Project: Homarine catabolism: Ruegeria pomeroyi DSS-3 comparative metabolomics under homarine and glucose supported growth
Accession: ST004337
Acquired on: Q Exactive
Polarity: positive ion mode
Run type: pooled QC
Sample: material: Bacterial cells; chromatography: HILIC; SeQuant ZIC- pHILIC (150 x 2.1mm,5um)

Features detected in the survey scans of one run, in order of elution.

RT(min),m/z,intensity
1.56,412.1818,5.2e4
1.56,213.1122,5.0e4
1.56,231.1225,5.0e4
1.56,245.1943,4.9e4
1.56,119.0858,4.7e4
1.56,151.1118,4.6e4
1.56,368.2433,4.6e4
1.56,118.1229,4.6e4
1.57,266.1962,1.1e5
1.57,239.1280,9.7e4
1.57,370.2439,9.6e4
1.57,274.1650,9.5e4
1.57,394.2081,9.2e4
1.57,378.2126,8.5e4
1.57,474.3275,7.7e4
1.57,273.1484,7.0e4
1.57,121.1014,7.0e4
1.57,318.1550,6.1e4
1.57,304.1753,5.0e4
1.57,440.2126,4.9e4
1.57,185.1174,4.8e4
1.57,420.2377,4.7e4
1.57,602.3005,4.7e4
1.57,532.2962,4.4e4
1.57,488.3067,4.2e4
1.59,307.2114,1.6e5
1.59,249.1697,1.4e5
1.59,158.1541,1.4e5
1.59,294.1912,1.3e5
1.59,310.1860,8.3e4
1.59,452.2125,7.8e4
1.59,97.0653,6.9e4
1.59,414.2694,6.6e4
1.59,225.1485,6.5e4
1.59,307.1876,6.1e4
1.59,442.2284,6.0e4
1.59,173.0810,5.8e4
1.59,310.1650,5.8e4
1.59,301.1432,5.4e4
1.59,484.2392,4.5e4
